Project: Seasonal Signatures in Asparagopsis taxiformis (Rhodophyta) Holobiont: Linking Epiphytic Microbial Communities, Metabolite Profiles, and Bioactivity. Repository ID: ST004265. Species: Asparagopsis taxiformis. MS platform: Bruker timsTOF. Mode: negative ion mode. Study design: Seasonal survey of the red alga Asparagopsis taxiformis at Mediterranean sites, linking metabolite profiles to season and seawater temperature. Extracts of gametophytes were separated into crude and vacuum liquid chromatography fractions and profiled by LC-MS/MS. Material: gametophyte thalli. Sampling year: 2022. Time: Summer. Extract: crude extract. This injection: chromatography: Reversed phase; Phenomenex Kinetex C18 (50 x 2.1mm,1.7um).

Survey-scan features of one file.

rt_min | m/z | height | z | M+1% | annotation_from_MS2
10.47 | 616.4616 | 4.4e3 | - | - |
10.51 | 625.5052 | 4.9e3 | 1 | 44 |
10.51 | 818.3083 | 4.3e3 | 1 | 41 |
10.54 | 607.4584 | 2.7e4 | 1 | 42 |
10.57 | 475.1849 | 1.3e4 | - | - |
10.57 | 162.8818 | 8.9e3 | - | - |
10.60 | 621.4747 | 1.5e4 | 1 | 44 |
10.60 | 529.4633 | 6.4e3 | 1 | 47 |
10.63 | 329.2886 | 1.1e5 | 1 | 26 |
10.66 | 328.2861 | 8.9e3 | - | - |
10.69 | 734.3103 | 8.8e3 | 1 | 30 |
10.69 | 710.2649 | 7.5e3 | 1 | 28 |
10.69 | 682.3335 | 7.4e3 | 1 | 30 |
10.69 | 721.3000 | 6.0e3 | - | - |
10.69 | 459.3271 | 3.9e3 | - | - |
10.73 | 718.3152 | 7.9e5 | 1 | 32 |
10.73 | 704.2996 | 6.4e5 | 1 | 31 |
10.73 | 312.2913 | 2.2e5 | 1 | 22 | C19H38NO2-
10.73 | 112.9857 | 5.1e4 | - | - |
10.73 | 423.0278 | 4.0e4 | 1 | 13 |
10.73 | 653.4595 | 2.3e4 | 1 | 49 |
10.73 | 588.3419 | 1.7e4 | - | - |
10.73 | 668.3186 | 1.4e4 | 1 | 40 |
10.73 | 598.2753 | 1.1e4 | 1 | 31 |
10.73 | 578.2695 | 5.1e3 | 1 | 27 |
10.73 | 638.2882 | 4.3e3 | - | - |
10.73 | 705.4743 | 4.0e3 | 1 | 44 |
10.73 | 614.3583 | 3.8e3 | - | - |
10.76 | 694.2709 | 1.2e5 | 1 | 30 |
10.76 | 409.0119 | 1.6e4 | 1 | 10 |
10.76 | 821.6462 | 7.4e3 | 1 | 66 |
10.76 | 732.2950 | 7.2e3 | - | - |
10.76 | 569.3292 | 6.3e3 | 1 | 45 |
10.76 | 708.2510 | 4.3e3 | - | - |
10.79 | 654.3029 | 1.6e5 | 1 | 29 |
10.79 | 162.9826 | 5.0e4 | - | - |
10.79 | 534.3029 | 1.5e4 | - | - |
10.79 | 648.3116 | 1.2e4 | 1 | 39 |
10.79 | 662.3273 | 7.5e3 | 1 | 32 |
10.79 | 705.5807 | 6.7e3 | - | - |
10.79 | 532.1392 | 6.5e3 | - | - |
10.79 | 647.3067 | 3.9e3 | - | - |
10.82 | 344.2810 | 6.0e3 | - | - |
10.82 | 726.2607 | 5.1e3 | - | - |
10.85 | 326.2706 | 2.9e4 | 1 | 23 |
10.85 | 721.5017 | 1.1e4 | 1 | 50 |
10.85 | 172.9108 | 9.0e3 | - | - |
10.85 | 736.2899 | 8.1e3 | 1 | 33 |
10.85 | 534.1777 | 4.4e3 | - | - |
10.85 | 747.5190 | 3.8e3 | - | - |
10.89 | 336.3276 | 1.7e5 | 1 | 23 |
10.89 | 396.3487 | 1.6e4 | 1 | 27 |
10.89 | 232.9249 | 7.1e3 | - | - |
10.89 | 172.9581 | 6.7e3 | - | - |
10.89 | 382.3326 | 5.6e3 | - | - |
10.89 | 467.2325 | 4.4e3 | - | - |
10.89 | 574.4510 | 4.4e3 | - | - |
10.89 | 292.8920 | 4.3e3 | - | - |
10.92 | 654.3026 | 1.3e5 | 1 | 31 |
10.92 | 484.3057 | 8.7e4 | 1 | 26 |
10.92 | 359.0152 | 8.3e3 | - | - |
10.92 | 692.2650 | 6.7e3 | - | - |
10.95 | 677.5500 | 8.1e4 | 1 | 50 |
10.95 | 641.5734 | 3.5e4 | 1 | 50 |
10.95 | 593.3741 | 3.1e4 | 1 | 44 |
10.95 | 611.3299 | 1.2e4 | 1 | 52 |
10.95 | 462.3588 | 8.5e3 | - | - |
10.95 | 597.3685 | 7.9e3 | 1 | 47 |
10.95 | 620.4845 | 7.2e3 | - | - |
10.95 | 417.3407 | 6.4e3 | - | - |
10.95 | 656.4595 | 5.7e3 | - | - |
10.95 | 563.4686 | 4.9e3 | 1 | 43 |
10.95 | 501.4159 | 4.6e3 | 1 | 40 |
10.95 | 537.3934 | 4.0e3 | 1 | 45 |
10.98 | 473.3854 | 3.4e5 | 1 | 36 |
10.98 | 533.4067 | 2.2e5 | 1 | 40 |
10.98 | 509.3621 | 2.1e5 | 1 | 38 |
10.98 | 116.9286 | 1.7e5 | - | - |
10.98 | 701.5944 | 1.1e5 | 1 | 52 |
10.98 | 617.4826 | 1.1e5 | 1 | 48 |
10.98 | 533.3524 | 8.1e4 | 1 | 41 |
10.98 | 305.1979 | 5.5e4 | 1 | 23 |
10.98 | 239.0780 | 4.9e4 | 1 | 15 |
10.98 | 587.3398 | 4.1e4 | - | - |
10.98 | 785.6698 | 3.1e4 | 1 | 69 |
10.98 | 551.3630 | 2.8e4 | 1 | 45 |
10.98 | 365.1645 | 2.1e4 | 1 | 29 |
10.98 | 589.3378 | 2.0e4 | 1 | 39 |
10.98 | 100.9337 | 1.1e4 | - | - |
10.98 | 677.4496 | 1.1e4 | 1 | 50 |
10.98 | 293.1766 | 9.9e3 | 1 | 18 |
10.98 | 547.4223 | 8.3e3 | 1 | 42 |
10.98 | 761.5783 | 6.5e3 | 1 | 64 |
10.98 | 505.3888 | 6.5e3 | - | - |
10.98 | 729.6257 | 5.9e3 | 1 | 64 |
10.98 | 154.9475 | 5.7e3 | - | - |
10.98 | 221.0675 | 5.5e3 | - | - |
10.98 | 549.3835 | 5.3e3 | 1 | 54 |
10.98 | 485.2718 | 5.2e3 | - | - |
10.98 | 253.0933 | 4.9e3 | - | - |
10.98 | 419.1516 | 4.4e3 | 1 | 33 |
10.98 | 357.3199 | 4.4e3 | 1 | 33 |
10.98 | 141.0171 | 4.4e3 | - | - |
10.98 | 299.0451 | 4.3e3 | - | - |
10.98 | 737.4702 | 4.2e3 | 1 | 56 |
10.98 | 561.4392 | 3.9e3 | 1 | 41 |
10.98 | 127.0015 | 3.7e3 | - | - |
11.02 | 380.7145 | 1.2e4 | - | - |
11.02 | 114.9341 | 8.4e3 | - | - |
11.02 | 445.3325 | 8.3e3 | 1 | 39 |
11.02 | 161.1006 | 8.1e3 | - | - |
11.02 | 118.9265 | 5.7e3 | - | - |
11.02 | 715.4194 | 4.4e3 | 1 | 55 |
11.02 | 759.6179 | 4.2e3 | 1 | 70 |
11.02 | 491.3745 | 3.9e3 | - | - |
11.04 | 687.5787 | 1.5e5 | 1 | 54 |
11.04 | 449.2947 | 5.9e4 | 1 | 36 |
11.04 | 117.9288 | 2.0e4 | - | - |
11.04 | 831.6754 | 1.0e4 | 1 | 64 |
11.04 | 403.3250 | 4.2e3 | 1 | 32 |
11.04 | 419.3532 | 4.0e3 | - | - |
11.07 | 519.3909 | 3.9e5 | 1 | 38 |
11.07 | 493.3900 | 1.3e5 | 1 | 30 |
11.07 | 479.3744 | 7.3e4 | 1 | 33 |
11.07 | 579.3579 | 3.8e4 | 1 | 42 |
11.07 | 282.2808 | 3.5e4 | 1 | 20 |
11.07 | 663.4882 | 8.9e3 | 1 | 54 |
11.07 | 672.2745 | 8.6e3 | 1 | 33 |
11.07 | 616.4624 | 6.1e3 | - | - |
11.07 | 723.4550 | 5.4e3 | 1 | 63 |
11.07 | 525.3108 | 4.4e3 | 1 | 35 |
11.07 | 351.2033 | 4.1e3 | - | - |
11.10 | 686.3089 | 3.6e5 | 1 | 31 |
11.10 | 700.3246 | 1.3e5 | 1 | 31 |
11.10 | 676.2795 | 3.0e4 | 1 | 32 |
11.10 | 516.2882 | 1.3e4 | 1 | 30 |
11.10 | 640.3023 | 8.6e3 | 1 | 30 |
11.10 | 715.6092 | 8.3e3 | 1 | 63 |
11.10 | 476.2763 | 6.8e3 | 1 | 31 |
11.10 | 496.2825 | 5.4e3 | 1 | 33 |
11.10 | 182.9888 | 4.6e3 | - | - |
11.10 | 391.0216 | 4.0e3 | - | - |
11.13 | 311.2958 | 1.4e4 | - | - |
11.13 | 720.2953 | 1.0e4 | 1 | 33 |
11.13 | 452.0179 | 3.9e3 | - | - |
11.16 | 648.3117 | 1.2e4 | - | - |
11.16 | 668.3184 | 9.6e3 | - | - |
11.16 | 564.3446 | 7.6e3 | - | - |
11.16 | 692.2634 | 6.8e3 | - | - |
11.16 | 130.9443 | 6.0e3 | - | - |
11.16 | 662.3275 | 5.4e3 | 1 | 40 |
11.18 | 337.3116 | 7.4e3 | 1 | 20 |
11.18 | 242.7905 | 4.2e3 | - | - |
11.20 | 434.3091 | 7.3e4 | 1 | 26 |
11.22 | 343.0205 | 9.4e3 | - | - |
11.22 | 139.0212 | 4.2e3 | - | - |
11.29 | 483.3250 | 1.2e4 | 1 | 27 |
11.31 | 473.2966 | 7.0e3 | - | - |
11.31 | 475.2937 | 4.7e3 | - | - |
11.31 | 620.2826 | 4.4e3 | - | - |
11.33 | 460.3435 | 4.2e3 | 1 | 39 |
11.40 | 690.2839 | 1.1e5 | 1 | 29 |
11.40 | 676.2695 | 7.1e4 | 1 | 29 |
11.40 | 666.2397 | 1.0e4 | 1 | 34 |
11.40 | 423.0277 | 9.6e3 | - | - |
11.40 | 298.2395 | 4.8e3 | - | - |
11.42 | 284.2600 | 3.7e4 | 1 | 19 |
11.49 | 282.2808 | 1.2e4 | 1 | 18 |
11.49 | 666.3026 | 5.3e3 | 1 | 33 |
11.49 | 591.4636 | 4.4e3 | 1 | 45 |
11.51 | 686.3090 | 1.4e5 | 1 | 31 |
11.51 | 483.3248 | 1.7e4 | 1 | 33 |
11.51 | 678.2775 | 7.1e3 | - | - |
11.53 | 700.3246 | 6.8e4 | 1 | 31 |
11.53 | 497.3404 | 2.3e4 | 1 | 34 |
11.53 | 516.2885 | 1.0e4 | 1 | 25 |
11.53 | 680.3182 | 8.2e3 | 1 | 32 |
11.56 | 476.2763 | 4.4e3 | 1 | 34 |
11.56 | 496.2823 | 3.8e3 | - | - |
11.64 | 238.9125 | 1.3e4 | - | - |
11.66 | 236.9165 | 2.2e4 | - | - |
11.68 | 237.9160 | 4.6e3 | - | - |
11.68 | 318.8853 | 4.2e3 | - | - |
11.70 | 134.8948 | 2.9e4 | - | - |
11.70 | 122.9695 | 9.6e3 | - | - |
11.70 | 136.8919 | 9.4e3 | - | - |
11.70 | 200.8932 | 6.4e3 | - | - |
11.70 | 178.9453 | 5.7e3 | - | - |
11.72 | 276.8752 | 1.6e4 | - | - |
11.73 | 198.8972 | 4.0e3 | - | - |
11.80 | 196.9022 | 3.8e3 | - | - |
11.87 | 286.8910 | 4.8e3 | - | - |
11.89 | 352.8623 | 6.3e3 | - | - |
11.89 | 246.8982 | 4.9e3 | - | - |
11.93 | 118.9518 | 5.3e3 | - | - |
11.94 | 392.8559 | 4.0e3 | - | - |
12.05 | 195.9061 | 4.5e3 | - | - |
12.08 | 194.9061 | 2.4e4 | - | - |
12.08 | 416.8424 | 5.2e3 | - | - |
12.12 | 718.7618 | 5.4e3 | - | - |
12.14 | 824.7257 | 6.5e3 | - | - |
12.14 | 546.8254 | 5.3e3 | - | - |
12.16 | 334.8967 | 3.2e4 | - | - |
12.16 | 440.8609 | 1.6e4 | - | - |
12.16 | 347.8870 | 1.2e4 | - | - |
12.16 | 506.8330 | 1.1e4 | - | - |
12.16 | 632.7943 | 4.1e3 | - | - |
12.18 | 612.7979 | 1.1e4 | - | - |
12.18 | 350.8706 | 5.0e3 | - | - |
12.18 | 665.7808 | 3.9e3 | - | - |
12.19 | 312.9147 | 1.2e4 | - | - |
12.19 | 579.8124 | 4.5e3 | - | - |
12.19 | 310.8782 | 4.1e3 | - | - |
12.21 | 400.8686 | 4.1e4 | - | - |
12.21 | 228.9322 | 2.4e4 | - | - |
12.21 | 206.9503 | 1.5e4 | - | - |
12.21 | 141.0171 | 4.9e3 | - | - |
12.21 | 162.9603 | 4.3e3 | - | - |
12.21 | 456.8354 | 4.0e3 | - | - |
12.23 | 367.8832 | 1.1e4 | - | - |
12.25 | 294.9043 | 2.5e4 | - | - |
12.25 | 144.9756 | 1.8e4 | - | - |
12.25 | 100.9858 | 1.4e4 | - | - |
12.25 | 408.8562 | 3.7e3 | - | - |
12.26 | 188.9396 | 3.3e4 | - | - |
12.26 | 140.9783 | 3.8e3 | - | - |
13.58 | 222.9153 | 3.8e3 | - | - |
13.65 | 144.9650 | 3.7e3 | - | - |
13.71 | 239.0781 | 3.2e4 | 1 | 16 |
13.71 | 261.0601 | 7.6e3 | 1 | 21 |
13.73 | 221.0675 | 6.1e3 | - | - |
13.73 | 301.0521 | 4.1e3 | - | - |
13.75 | 293.1764 | 6.3e4 | 1 | 18 | C17H25O4-
13.75 | 236.1057 | 1.9e4 | - | - |
13.75 | 221.1547 | 1.1e4 | - | - |
13.75 | 220.1471 | 9.0e3 | - | - |
13.75 | 315.1583 | 5.4e3 | - | - |
13.79 | 312.9145 | 6.5e3 | - | - |
13.81 | 294.9041 | 1.2e4 | - | - |
13.81 | 400.8684 | 1.2e4 | - | - |
13.81 | 122.9677 | 1.1e4 | - | - |
13.81 | 440.8608 | 5.1e3 | - | - |
13.83 | 334.8967 | 1.4e4 | - | - |
13.83 | 140.9783 | 3.9e3 | - | - |
13.86 | 206.9502 | 1.0e4 | - | - |
13.86 | 204.9134 | 4.8e3 | - | - |
13.86 | 350.8705 | 3.8e3 | - | - |
13.88 | 188.9395 | 2.7e4 | - | - |
13.91 | 277.1845 | 8.6e3 | 1 | 20 |
13.95 | 235.1215 | 1.5e4 | 1 | 14 |
13.95 | 221.1547 | 8.9e3 | - | - |
13.95 | 292.1921 | 6.7e3 | - | - |
13.95 | 265.1481 | 3.8e3 | - | - |
13.97 | 291.2000 | 6.3e3 | - | - |
14.05 | 305.2161 | 4.1e3 | - | - |
14.07 | 325.1847 | 4.1e3 | - | - |
14.31 | 199.1705 | 3.9e3 | - | - |
14.38 | 365.1642 | 8.1e3 | - | - |
14.38 | 700.3243 | 7.4e3 | - | - |
14.40 | 305.1978 | 1.8e4 | - | - |
14.40 | 467.2868 | 5.3e3 | - | - |
14.41 | 330.2911 | 4.8e3 | - | - |
14.45 | 306.1998 | 4.4e3 | - | - |
14.47 | 407.2656 | 2.6e4 | - | - |
14.47 | 329.2885 | 1.6e4 | - | - |
14.47 | 473.3853 | 1.2e4 | 1 | 37 |
14.47 | 389.3096 | 1.0e4 | 1 | 32 |
14.47 | 445.2396 | 3.9e3 | 1 | 41 |
14.52 | 533.4065 | 5.6e3 | - | - |
14.53 | 509.3621 | 7.9e3 | 1 | 38 |
14.53 | 408.2679 | 7.4e3 | - | - |
14.57 | 443.2424 | 9.0e3 | - | - |
14.66 | 205.1600 | 3.9e4 | 1 | 18 |
14.77 | 227.2021 | 1.8e4 | 1 | 17 |
